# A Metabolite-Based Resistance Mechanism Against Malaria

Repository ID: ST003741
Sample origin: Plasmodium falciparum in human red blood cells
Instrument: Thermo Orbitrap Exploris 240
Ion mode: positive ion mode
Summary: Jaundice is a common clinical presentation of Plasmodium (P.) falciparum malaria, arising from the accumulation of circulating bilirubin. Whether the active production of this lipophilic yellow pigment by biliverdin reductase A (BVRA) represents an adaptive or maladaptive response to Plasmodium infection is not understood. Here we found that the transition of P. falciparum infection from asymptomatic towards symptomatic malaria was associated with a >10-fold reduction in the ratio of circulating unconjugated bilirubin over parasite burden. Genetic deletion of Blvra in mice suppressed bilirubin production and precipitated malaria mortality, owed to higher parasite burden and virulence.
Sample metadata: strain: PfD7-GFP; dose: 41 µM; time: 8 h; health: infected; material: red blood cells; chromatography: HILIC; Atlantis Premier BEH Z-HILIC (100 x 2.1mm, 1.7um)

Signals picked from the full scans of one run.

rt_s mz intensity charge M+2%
510 828.808 6.6e5 1 37
511 634.875 3.3e6 1 4
511 702.862 2.0e6 1 5
511 770.849 1.1e6 1 6
511 838.836 6.6e5 1 -
514 90.976 2.9e7 - -
514 74.096 3.4e6 1 -
517 203.223 7.6e5 - -
518 74.096 6.3e6 - -
521 146.165 6.3e5 1 -
523 111.091 1.1e6 1 -
525 74.096 9.2e6 1 -
531 74.096 8.8e6 - -
532 132.076 3.0e6 - -
534 132.065 2.0e6 - -
536 132.066 2.3e6 1 1
536 262.128 7.0e5 1 -
540 132.076 2.9e7 1 -
542 285.128 9.8e5 1 -
542 176.040 8.1e5 - -
543 154.058 2.9e6 1 -
543 263.146 2.5e6 1 1
543 170.032 1.9e6 1 7
543 133.080 1.3e6 1 -
545 90.055 1.3e6 1 -
547 74.096 8.8e6 - -
550 120.065 7.7e5 - -
554 120.065 1.0e6 1 -
559 74.096 9.4e6 - -
560 74.096 9.8e6 - -
560 111.091 9.3e5 - -
567 74.096 9.8e6 1 -
567 279.686 8.0e5 2 -
570 74.096 9.0e6 1 -
574 283.069 1.0e6 1 6
575 277.061 1.3e7 1 5
575 521.167 8.8e5 1 -
575 759.266 7.1e5 1 -
576 261.087 2.2e7 1 4
576 499.186 1.4e7 1 8
577 533.123 1.3e6 - -
577 737.785 1.1e6 1 -
577 618.235 8.1e5 2 -
577 745.271 5.9e5 2 -
580 853.328 6.9e5 1 -
580 242.113 6.0e5 - -
581 479.209 3.5e6 - -
581 717.297 3.4e6 - -
581 753.258 3.0e6 - -
581 480.203 2.5e6 1 -
581 239.054 6.9e5 - -
581 835.851 6.8e5 2 -
581 239.089 6.8e5 - -
581 772.220 6.2e5 - -
581 755.254 6.1e5 - -
581 773.217 5.7e5 - -
583 239.106 7.8e8 1 4
583 477.204 1.8e8 1 8
583 240.102 4.4e6 - -
583 240.105 4.1e6 - -
583 834.351 2.4e6 2 -
584 715.302 2.9e7 1 -
584 718.300 1.2e6 - -
584 79.478 8.5e5 - -
585 530.115 1.8e6 1 -
585 734.277 6.6e5 2 -
586 737.284 1.3e7 1 11
586 845.341 1.0e6 2 -
586 771.221 9.0e5 - -
586 754.260 6.6e5 - -
586 768.212 6.0e5 - -
586 853.829 5.7e5 - -
587 515.159 4.8e6 1 13
587 284.163 4.6e6 1 6
587 737.785 1.1e6 - -
587 535.118 7.5e5 - -
587 297.159 7.3e5 - -
588 74.096 4.2e6 1 -
588 534.121 1.3e6 - -
589 74.096 6.9e6 1 -
589 283.143 3.8e6 1 -
589 263.083 8.4e5 - -
589 279.059 6.2e5 - -
590 283.069 9.8e5 1 -
590 521.168 6.5e5 1 8
592 111.091 8.0e5 - -
593 74.096 9.6e6 - -
593 147.076 9.5e5 - -
594 220.105 3.0e6 1 1
594 236.079 1.6e6 1 7
595 74.096 9.2e6 - -
596 198.123 6.5e6 1 1
596 130.050 2.2e6 - -
596 199.127 6.5e5 1 -
598 147.076 2.0e7 - -
599 74.096 8.6e6 - -
599 191.040 1.2e6 - -
601 130.050 4.6e6 1 1
601 212.139 6.6e5 1 -
602 147.076 2.6e7 1 1
